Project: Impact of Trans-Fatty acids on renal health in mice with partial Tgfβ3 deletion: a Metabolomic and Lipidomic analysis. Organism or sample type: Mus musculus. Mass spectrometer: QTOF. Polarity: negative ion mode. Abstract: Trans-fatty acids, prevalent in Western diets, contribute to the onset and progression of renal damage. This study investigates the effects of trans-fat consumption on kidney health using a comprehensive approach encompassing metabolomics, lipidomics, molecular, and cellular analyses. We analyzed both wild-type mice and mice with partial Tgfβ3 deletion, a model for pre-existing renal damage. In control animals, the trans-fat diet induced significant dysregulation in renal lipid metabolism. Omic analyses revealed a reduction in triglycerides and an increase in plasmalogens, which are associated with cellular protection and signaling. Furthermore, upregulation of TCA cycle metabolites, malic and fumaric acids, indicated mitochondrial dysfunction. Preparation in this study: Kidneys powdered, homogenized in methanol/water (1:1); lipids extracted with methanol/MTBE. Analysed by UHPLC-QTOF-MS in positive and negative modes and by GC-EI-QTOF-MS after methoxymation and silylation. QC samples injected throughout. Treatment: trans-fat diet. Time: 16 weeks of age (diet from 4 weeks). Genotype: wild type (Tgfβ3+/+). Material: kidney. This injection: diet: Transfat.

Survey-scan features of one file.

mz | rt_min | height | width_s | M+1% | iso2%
676.794 | 32.62 | 9.5e2 | 44 | - | -
57.962 | 32.64 | 2.4e3 | 28 | - | -
393.894 | 32.64 | 2.1e3 | 94 | - | -
349.904 | 32.64 | 1.7e3 | 18 | - | -
180.900 | 32.64 | 1.7e3 | 17 | - | -
539.824 | 32.64 | 1.0e3 | 17 | - | -
339.862 | 32.64 | 1.0e3 | 29 | - | -
481.858 | 32.64 | 9.7e2 | 14 | - | -
510.981 | 32.64 | 9.6e2 | 38 | - | -
258.916 | 32.65 | 3.0e3 | 238 | - | -
203.973 | 32.65 | 2.1e3 | 23 | - | -
191.932 | 32.65 | 1.6e3 | 51 | - | -
472.834 | 32.65 | 1.6e3 | 25 | - | -
540.820 | 32.65 | 1.4e3 | 26 | - | -
272.866 | 32.65 | 1.2e3 | 78 | - | -
471.836 | 32.65 | 1.1e3 | 18 | - | -
333.077 | 32.67 | 3.2e3 | 8 | - | -
524.850 | 32.67 | 1.4e3 | 22 | - | -
91.921 | 32.67 | 1.2e3 | 5 | - | -
562.964 | 32.67 | 9.9e2 | 170 | - | -
161.894 | 32.69 | 3.5e3 | 51 | - | -
126.936 | 32.69 | 2.3e3 | 17 | - | -
410.112 | 32.69 | 2.2e3 | 8 | - | -
137.024 | 32.69 | 2.0e3 | 7 | - | -
149.024 | 32.69 | 1.2e3 | 6 | - | -
172.909 | 32.69 | 1.2e3 | 30 | - | -
225.056 | 32.69 | 1.1e3 | 5 | - | -
1144.926 | 32.69 | 9.4e2 | 57 | - | -
151.040 | 32.70 | 4.2e3 | 7 | - | -
335.861 | 32.70 | 3.3e3 | 15 | - | -
198.941 | 32.70 | 3.0e3 | 41 | - | -
336.860 | 32.70 | 2.8e3 | 16 | - | -
348.096 | 32.70 | 2.7e3 | 8 | - | -
227.071 | 32.70 | 2.5e3 | 7 | - | -
135.045 | 32.70 | 1.9e3 | 7 | - | -
116.986 | 32.70 | 1.7e3 | 15 | - | -
524.041 | 32.70 | 1.6e3 | 7 | - | -
212.048 | 32.70 | 1.4e3 | 6 | - | -
128.933 | 32.70 | 1.4e3 | 20 | - | -
255.067 | 32.70 | 1.3e3 | 7 | - | -
109.029 | 32.70 | 1.2e3 | 39 | - | -
304.983 | 32.70 | 1.0e3 | 61 | - | -
390.004 | 32.72 | 3.3e3 | 7 | - | -
214.059 | 32.72 | 3.2e3 | 7 | - | -
466.036 | 32.72 | 2.7e3 | 8 | - | -
388.874 | 32.72 | 2.6e3 | 9 | - | -
303.912 | 32.72 | 2.3e3 | 16 | - | -
275.900 | 32.72 | 1.7e3 | 13 | - | -
276.894 | 32.72 | 1.5e3 | 9 | - | -
508.877 | 32.72 | 1.4e3 | 8 | - | -
158.938 | 32.72 | 1.2e3 | 27 | - | -
272.959 | 32.72 | 1.1e3 | 18 | - | -
403.983 | 32.72 | 9.8e2 | 7 | - | -
660.819 | 32.72 | 9.3e2 | 11 | - | -
440.888 | 32.73 | 2.7e3 | 5 | - | -
206.973 | 32.73 | 2.5e3 | 11 | - | -
278.913 | 32.73 | 2.4e3 | 4 | - | -
372.901 | 32.73 | 2.1e3 | 5 | - | -
162.982 | 32.73 | 2.1e3 | 14 | - | -
148.955 | 32.73 | 2.1e3 | 8 | - | -
294.886 | 32.73 | 1.9e3 | 6 | - | -
379.978 | 32.73 | 1.8e3 | 5 | - | -
86.977 | 32.73 | 1.8e3 | 11 | - | -
178.952 | 32.73 | 1.6e3 | 16 | - | -
508.873 | 32.73 | 1.6e3 | 17 | - | -
308.907 | 32.73 | 1.5e3 | 8 | - | -
576.862 | 32.73 | 1.3e3 | 9 | - | -
275.903 | 32.73 | 1.3e3 | 14 | - | -
380.922 | 32.73 | 1.2e3 | 23 | - | -
232.892 | 32.73 | 1.1e3 | 27 | - | -
134.960 | 32.73 | 1.1e3 | 11 | - | -
163.926 | 32.73 | 1.0e3 | 14 | - | -
116.898 | 32.73 | 1.0e3 | 10 | - | -
494.032 | 32.73 | 9.6e2 | 7 | - | -
437.816 | 32.73 | 9.2e2 | 7 | - | -
191.947 | 32.75 | 3.1e3 | 12 | - | -
180.904 | 32.75 | 2.2e3 | 5 | - | -
135.911 | 32.75 | 1.9e3 | 11 | - | -
688.951 | 32.75 | 1.9e3 | 10 | - | -
738.947 | 32.75 | 1.9e3 | 10 | - | -
411.107 | 32.75 | 1.6e3 | 8 | - | -
173.871 | 32.75 | 1.6e3 | 17 | - | -
116.929 | 32.75 | 1.5e3 | 31 | - | -
423.125 | 32.75 | 1.3e3 | 7 | - | -
170.871 | 32.75 | 1.3e3 | 18 | - | -
988.930 | 32.75 | 1.3e3 | 11 | - | -
256.893 | 32.75 | 1.3e3 | 11 | - | -
605.159 | 32.75 | 1.2e3 | 11 | - | -
166.924 | 32.75 | 1.1e3 | 9 | - | -
754.974 | 32.75 | 9.1e2 | 40 | - | -
144.992 | 32.77 | 3.9e3 | 23 | - | -
338.873 | 32.77 | 3.3e3 | 9 | - | -
217.861 | 32.77 | 2.0e3 | 16 | - | -
788.943 | 32.77 | 1.9e3 | 12 | - | -
393.114 | 32.77 | 1.8e3 | 8 | - | -
165.979 | 32.77 | 1.8e3 | 7 | - | -
938.934 | 32.77 | 1.7e3 | 12 | - | -
543.145 | 32.77 | 1.4e3 | 7 | - | -
129.880 | 32.77 | 1.1e3 | 20 | - | -
220.982 | 32.77 | 1.0e3 | 48 | - | -
104.996 | 32.77 | 1.0e3 | 41 | - | -
974.935 | 32.77 | 9.7e2 | 249 | - | -
306.860 | 32.77 | 9.3e2 | 7 | - | -
336.878 | 32.77 | 9.2e2 | 8 | - | -
485.140 | 32.78 | 4.0e3 | 9 | 33 | -
126.881 | 32.78 | 3.5e3 | 11 | - | -
307.856 | 32.78 | 3.1e3 | 15 | - | -
244.985 | 32.78 | 2.8e3 | 20 | - | -
309.963 | 32.78 | 2.0e3 | 9 | - | -
456.007 | 32.78 | 1.8e3 | 7 | - | -
472.968 | 32.78 | 1.5e3 | 17 | - | -
940.946 | 32.78 | 1.5e3 | 15 | - | -
406.860 | 32.78 | 1.3e3 | 18 | - | -
181.992 | 32.78 | 1.3e3 | 33 | - | -
588.957 | 32.78 | 1.3e3 | 8 | - | -
1065.993 | 32.78 | 1.2e3 | 16 | - | -
740.961 | 32.78 | 1.2e3 | 15 | - | -
469.986 | 32.78 | 1.2e3 | 5 | - | -
990.942 | 32.78 | 1.2e3 | 15 | - | -
178.993 | 32.78 | 1.1e3 | 19 | - | -
524.976 | 32.78 | 9.4e2 | 53 | - | -
309.860 | 32.78 | 9.2e2 | 6 | - | -
640.966 | 32.78 | 9.2e2 | 11 | - | -
654.980 | 32.78 | 9.1e2 | 17 | - | -
383.982 | 32.80 | 3.8e3 | 8 | - | -
352.854 | 32.80 | 3.4e3 | 11 | - | -
128.878 | 32.80 | 2.6e3 | 12 | - | -
888.936 | 32.80 | 1.8e3 | 11 | - | -
162.839 | 32.80 | 1.8e3 | 7 | - | -
218.869 | 32.80 | 1.7e3 | 13 | - | -
262.859 | 32.80 | 1.6e3 | 16 | - | -
458.002 | 32.80 | 1.5e3 | 9 | - | -
172.869 | 32.80 | 1.3e3 | 6 | - | -
264.964 | 32.80 | 1.2e3 | 8 | - | -
1038.927 | 32.80 | 1.1e3 | 11 | - | -
862.941 | 32.80 | 1.1e3 | 38 | - | -
174.877 | 32.80 | 1.1e3 | 21 | - | -
514.889 | 32.80 | 1.1e3 | 48 | - | -
762.949 | 32.80 | 1.1e3 | 41 | - | -
308.978 | 32.80 | 1.1e3 | 13 | - | -
338.985 | 32.80 | 1.0e3 | 12 | - | -
294.984 | 32.80 | 1.0e3 | 17 | - | -
263.870 | 32.80 | 1.0e3 | 13 | - | -
268.983 | 32.80 | 9.9e2 | 27 | - | -
445.978 | 32.80 | 9.8e2 | 5 | - | -
365.888 | 32.80 | 9.3e2 | 10 | - | -
1004.957 | 32.80 | 9.3e2 | 46 | - | -
236.928 | 32.80 | 9.2e2 | 51 | - | -
135.903 | 32.82 | 3.2e3 | 11 | - | -
172.991 | 32.82 | 2.5e3 | 12 | - | -
420.841 | 32.82 | 2.2e3 | 15 | - | -
373.953 | 32.82 | 2.2e3 | 7 | - | -
838.939 | 32.82 | 1.9e3 | 12 | - | -
160.842 | 32.82 | 1.6e3 | 9 | - | -
61.989 | 32.82 | 1.4e3 | 11 | - | -
840.953 | 32.82 | 1.4e3 | 14 | - | -
854.967 | 32.82 | 1.3e3 | 37 | - | -
94.981 | 32.82 | 1.3e3 | 16 | - | -
790.957 | 32.82 | 1.3e3 | 19 | - | -
353.201 | 32.82 | 1.2e3 | 17 | - | -
612.960 | 32.82 | 1.2e3 | 50 | - | -
393.172 | 32.82 | 1.1e3 | 13 | - | -
462.972 | 32.82 | 1.1e3 | 24 | - | -
95.952 | 32.82 | 1.1e3 | 14 | - | -
213.915 | 32.82 | 1.0e3 | 17 | - | -
1040.940 | 32.82 | 1.0e3 | 14 | - | -
297.152 | 32.82 | 9.8e2 | 35 | - | -
443.830 | 32.82 | 9.5e2 | 9 | - | -
378.981 | 32.83 | 2.2e3 | 24 | - | -
129.976 | 32.83 | 2.0e3 | 17 | - | -
622.958 | 32.83 | 1.7e3 | 29 | - | -
522.964 | 32.83 | 1.6e3 | 19 | - | -
712.952 | 32.83 | 1.3e3 | 25 | - | -
372.975 | 32.83 | 1.3e3 | 17 | - | -
690.964 | 32.83 | 1.3e3 | 12 | - | -
122.931 | 32.83 | 1.3e3 | 16 | - | -
422.971 | 32.83 | 1.2e3 | 32 | - | -
296.989 | 32.83 | 1.2e3 | 16 | - | -
500.976 | 32.83 | 1.1e3 | 48 | - | -
678.961 | 32.83 | 1.1e3 | 27 | - | -
650.863 | 32.83 | 1.0e3 | 36 | - | -
474.980 | 32.83 | 1.0e3 | 62 | - | -
375.844 | 32.83 | 9.9e2 | 14 | - | -
704.978 | 32.83 | 9.5e2 | 30 | - | -
874.945 | 32.83 | 9.5e2 | 47 | - | -
142.993 | 32.85 | 2.9e3 | 34 | - | -
68.996 | 32.85 | 1.7e3 | 30 | - | -
890.951 | 32.85 | 1.4e3 | 17 | - | -
131.996 | 32.85 | 1.4e3 | 41 | - | -
662.957 | 32.85 | 1.2e3 | 55 | - | -
1022.931 | 32.85 | 1.1e3 | 67 | - | -
812.945 | 32.85 | 1.0e3 | 40 | - | -
242.986 | 32.87 | 3.6e3 | 47 | - | -
344.979 | 32.87 | 1.4e3 | 27 | - | -
224.029 | 32.87 | 1.2e3 | 8 | - | -
804.972 | 32.87 | 1.1e3 | 40 | - | -
628.964 | 32.87 | 1.1e3 | 28 | - | -
796.959 | 32.87 | 9.9e2 | 14 | - | -
846.956 | 32.87 | 9.7e2 | 23 | - | -
560.978 | 32.87 | 9.4e2 | 17 | - | -
588.897 | 32.88 | 2.4e3 | 19 | - | -
578.967 | 32.88 | 1.0e3 | 48 | - | -
904.965 | 32.88 | 1.0e3 | 45 | - | -
250.145 | 32.88 | 1.0e3 | 35 | - | -
728.957 | 32.88 | 9.6e2 | 24 | - | -
724.870 | 32.88 | 9.5e2 | 27 | - | -
398.886 | 32.90 | 2.3e3 | 39 | - | -
656.884 | 32.90 | 1.4e3 | 28 | - | -
562.963 | 32.90 | 1.3e3 | 41 | - | -
545.969 | 32.90 | 1.3e3 | 47 | - | -
924.941 | 32.90 | 1.0e3 | 87 | - | -
954.961 | 32.90 | 9.3e2 | 49 | - | -
384.935 | 32.92 | 3.2e3 | 23 | - | -
452.922 | 32.92 | 2.2e3 | 30 | - | -
254.986 | 32.92 | 1.2e3 | 42 | - | -
512.969 | 32.93 | 1.2e3 | 44 | - | -
736.825 | 32.93 | 1.0e3 | 30 | - | -
668.839 | 32.95 | 1.2e3 | 32 | - | -
466.874 | 32.95 | 1.1e3 | 32 | - | -
670.835 | 32.97 | 1.0e3 | 24 | - | -
532.865 | 32.98 | 1.5e3 | 31 | - | -
666.839 | 32.98 | 1.5e3 | 38 | - | -
800.956 | 33.00 | 1.7e3 | 64 | - | -
464.879 | 33.03 | 2.1e3 | 31 | - | -
592.964 | 33.03 | 1.4e3 | 82 | - | -
138.891 | 33.03 | 1.2e3 | 40 | - | -
334.865 | 33.03 | 9.8e2 | 8 | - | -
120.898 | 33.05 | 9.7e2 | 41 | - | -
734.826 | 33.05 | 9.5e2 | 32 | - | -
544.820 | 33.07 | 1.4e3 | 34 | - | -
408.844 | 33.07 | 1.1e3 | 34 | - | -
194.924 | 33.08 | 3.1e3 | 41 | - | -
262.912 | 33.08 | 1.6e3 | 48 | - | -
148.938 | 33.08 | 1.3e3 | 19 | - | -
473.837 | 33.08 | 1.1e3 | 32 | - | -
268.897 | 33.08 | 1.0e3 | 38 | - | -
510.879 | 33.08 | 9.6e2 | 7 | - | -
340.858 | 33.10 | 4.0e3 | 38 | - | -
680.794 | 33.10 | 1.3e3 | 34 | - | -
546.817 | 33.10 | 1.2e3 | 31 | - | -
748.780 | 33.10 | 1.2e3 | 26 | - | -
410.841 | 33.10 | 9.1e2 | 30 | - | -
136.894 | 33.12 | 1.8e3 | 39 | - | -
614.805 | 33.12 | 9.5e2 | 31 | - | -
130.942 | 33.13 | 3.0e3 | 181 | - | -
330.898 | 33.13 | 2.6e3 | 31 | - | -
132.934 | 33.13 | 1.2e3 | 33 | - | -
206.874 | 33.13 | 1.0e3 | 22 | - | -
342.855 | 33.15 | 2.8e3 | 33 | - | -
600.852 | 33.15 | 1.4e3 | 34 | - | -
612.807 | 33.15 | 1.4e3 | 31 | - | -
88.945 | 33.15 | 1.4e3 | 35 | - | -
336.865 | 33.15 | 1.2e3 | 15 | - | -
746.782 | 33.15 | 1.2e3 | 32 | - | -
475.837 | 33.15 | 9.4e2 | 32 | - | -
135.912 | 33.17 | 1.3e3 | 18 | - | -
476.833 | 33.18 | 2.2e3 | 34 | - | -
232.894 | 33.18 | 1.6e3 | 7 | - | -
1036.992 | 33.18 | 1.5e3 | 131 | - | -
339.861 | 33.18 | 1.4e3 | 25 | - | -
148.918 | 33.22 | 3.1e3 | 35 | - | -
458.862 | 33.22 | 1.4e3 | 34 | - | -
678.794 | 33.22 | 1.2e3 | 36 | - | -
592.902 | 33.22 | 1.1e3 | 30 | - | -
602.848 | 33.22 | 9.5e2 | 31 | - | -
214.912 | 33.23 | 1.9e3 | 37 | - | -
106.926 | 33.23 | 1.5e3 | 41 | - | -
795.720 | 33.23 | 1.1e3 | 35 | - | -
328.875 | 33.23 | 1.0e3 | 19 | - | -
662.821 | 33.23 | 9.4e2 | 39 | - | -
528.851 | 33.23 | 9.1e2 | 26 | - | -
86.952 | 33.25 | 2.5e3 | 39 | - | -
478.829 | 33.25 | 1.6e3 | 33 | - | -
742.892 | 33.25 | 1.0e3 | 23 | - | -
542.822 | 33.27 | 1.5e3 | 39 | - | -
376.927 | 33.27 | 1.5e3 | 43 | - | -
147.893 | 33.27 | 1.2e3 | 104 | - | -
542.904 | 33.27 | 1.0e3 | 30 | - | -
692.893 | 33.27 | 9.5e2 | 29 | - | -
792.883 | 33.27 | 9.1e2 | 21 | - | -
158.893 | 33.28 | 3.7e3 | 43 | - | -
353.925 | 33.28 | 1.1e3 | 36 | - | -
642.898 | 33.28 | 1.0e3 | 31 | - | -
171.947 | 33.28 | 1.0e3 | 22 | - | -
170.912 | 33.30 | 1.8e3 | 37 | - | -
164.895 | 33.32 | 3.5e3 | 92 | - | -
594.837 | 33.32 | 1.1e3 | 32 | - | -
642.961 | 33.32 | 9.1e2 | 79 | - | -
525.917 | 33.37 | 9.4e2 | 35 | - | -
351.904 | 33.38 | 2.1e3 | 37 | - | -
178.956 | 33.38 | 1.1e3 | 11 | - | -
186.934 | 33.40 | 3.4e3 | 43 | - | -
97.946 | 33.40 | 1.9e3 | 35 | - | -
113.942 | 33.40 | 1.6e3 | 36 | - | -
610.807 | 33.40 | 1.3e3 | 33 | - | -
203.973 | 33.42 | 3.3e3 | 28 | - | -
176.909 | 33.42 | 2.7e3 | 37 | - | -
217.952 | 33.42 | 2.4e3 | 27 | - | -
96.939 | 33.42 | 2.2e3 | 25 | - | -
344.860 | 33.42 | 1.2e3 | 9 | - | -
608.805 | 33.42 | 9.8e2 | 34 | - | -
201.941 | 33.43 | 4.2e3 | 40 | - | -
142.896 | 33.43 | 3.2e3 | 44 | - | -
187.942 | 33.43 | 2.7e3 | 34 | - | -
231.931 | 33.43 | 2.7e3 | 28 | - | -
349.904 | 33.43 | 2.4e3 | 15 | - | -
148.901 | 33.43 | 2.2e3 | 43 | - | -
139.892 | 33.43 | 2.1e3 | 37 | - | -
512.873 | 33.43 | 2.0e3 | 9 | - | -
526.851 | 33.43 | 1.7e3 | 33 | - | -
483.855 | 33.43 | 1.6e3 | 9 | - | -
173.962 | 33.43 | 1.4e3 | 33 | - | -
175.910 | 33.43 | 1.2e3 | 37 | - | -
1075.614 | 33.43 | 1.1e3 | 10 | - | -
353.899 | 33.43 | 9.5e2 | 32 | - | -
479.859 | 33.43 | 9.2e2 | 5 | - | -
338.863 | 33.45 | 3.7e3 | 10 | - | -
144.943 | 33.45 | 2.8e3 | 28 | - | -
206.942 | 33.45 | 2.4e3 | 43 | - | -
200.940 | 33.45 | 2.2e3 | 40 | - | -
474.835 | 33.45 | 2.0e3 | 36 | - | -
129.937 | 33.45 | 1.9e3 | 42 | - | -
472.832 | 33.45 | 1.8e3 | 12 | - | -
163.978 | 33.45 | 1.8e3 | 60 | - | -
173.910 | 33.45 | 1.8e3 | 38 | - | -
481.858 | 33.45 | 1.5e3 | 8 | - | -
157.931 | 33.45 | 1.5e3 | 32 | - | -
471.835 | 33.45 | 1.4e3 | 11 | - | -
141.890 | 33.45 | 1.2e3 | 84 | - | -
143.943 | 33.45 | 1.2e3 | 13 | - | -
145.895 | 33.47 | 3.3e3 | 39 | - | -
140.900 | 33.47 | 3.2e3 | 41 | - | -
388.873 | 33.47 | 3.0e3 | 11 | - | -
456.860 | 33.47 | 1.9e3 | 21 | - | -
380.921 | 33.47 | 1.8e3 | 11 | - | -
334.866 | 33.47 | 1.8e3 | 9 | - | -
174.908 | 33.47 | 1.8e3 | 39 | - | -
539.896 | 33.47 | 1.6e3 | 40 | - | -
326.878 | 33.47 | 1.4e3 | 38 | - | -
178.911 | 33.47 | 1.4e3 | 26 | - | -
219.952 | 33.47 | 1.4e3 | 45 | - | -
524.850 | 33.47 | 1.3e3 | 22 | - | -
1061.637 | 33.47 | 1.3e3 | 17 | - | -
172.909 | 33.47 | 1.2e3 | 22 | - | -
406.852 | 33.47 | 1.1e3 | 35 | - | -
656.806 | 33.47 | 9.6e2 | 11 | - | -
348.907 | 33.47 | 9.2e2 | 18 | - | -
207.968 | 33.48 | 3.5e3 | 43 | - | -
177.957 | 33.48 | 2.6e3 | 627 | - | -
70.999 | 33.48 | 1.9e3 | 12 | - | -
449.847 | 33.48 | 1.7e3 | 6 | - | -
390.874 | 33.48 | 1.4e3 | 45 | - | -
272.960 | 33.48 | 1.4e3 | 8 | - | -
347.909 | 33.48 | 1.3e3 | 9 | - | -
387.877 | 33.48 | 1.2e3 | 11 | - | -
520.830 | 33.48 | 1.2e3 | 4 | - | -
604.791 | 33.48 | 1.2e3 | 8 | - | -
256.894 | 33.48 | 1.1e3 | 5 | - | -
734.748 | 33.48 | 1.1e3 | 8 | - | -
390.904 | 33.48 | 1.0e3 | 47 | - | -
538.810 | 33.48 | 1.0e3 | 9 | - | -
274.957 | 33.48 | 9.2e2 | 7 | - | -
159.982 | 33.50 | 4.2e3 | 80 | - | -
100.953 | 33.50 | 3.8e3 | 15 | - | -
450.845 | 33.50 | 3.5e3 | 7 | - | -
795.952 | 33.50 | 3.1e3 | 65 | - | -
276.896 | 33.50 | 3.0e3 | 8 | - | -
232.893 | 33.50 | 2.5e3 | 9 | - | -
303.913 | 33.50 | 2.4e3 | 10 | - | -
188.933 | 33.50 | 2.1e3 | 8 | - | -
452.847 | 33.50 | 2.0e3 | 6 | - | -
465.822 | 33.50 | 1.9e3 | 8 | - | -
86.977 | 33.50 | 1.9e3 | 11 | - | -
418.894 | 33.50 | 1.9e3 | 6 | - | -
308.907 | 33.50 | 1.9e3 | 10 | - | -
318.892 | 33.50 | 1.9e3 | 8 | - | -
534.804 | 33.50 | 1.7e3 | 7 | - | -
480.812 | 33.50 | 1.7e3 | 9 | - | -
372.900 | 33.50 | 1.6e3 | 11 | - | -
502.856 | 33.50 | 1.5e3 | 6 | - | -
179.903 | 33.50 | 1.5e3 | 7 | - | -
518.831 | 33.50 | 1.5e3 | 6 | - | -
831.950 | 33.50 | 1.5e3 | 65 | - | -
440.887 | 33.50 | 1.5e3 | 12 | - | -
536.808 | 33.50 | 1.5e3 | 7 | - | -
464.833 | 33.50 | 1.4e3 | 6 | - | -
598.780 | 33.50 | 1.3e3 | 6 | - | -
664.768 | 33.50 | 1.3e3 | 4 | - | -
293.884 | 33.50 | 1.2e3 | 4 | - | -
666.766 | 33.50 | 1.2e3 | 4 | - | -
648.789 | 33.50 | 1.2e3 | 7 | - | -
582.801 | 33.50 | 1.2e3 | 6 | - | -
497.843 | 33.50 | 1.1e3 | 4 | - | -
570.845 | 33.50 | 1.1e3 | 7 | - | -
654.803 | 33.50 | 1.1e3 | 7 | - | -
669.778 | 33.50 | 1.0e3 | 5 | - | -
724.956 | 33.50 | 9.6e2 | 81 | - | -
204.981 | 33.52 | 4.1e3 | 80 | - | -
94.917 | 33.52 | 3.6e3 | 10 | - | -
117.001 | 33.52 | 3.3e3 | 71 | - | -
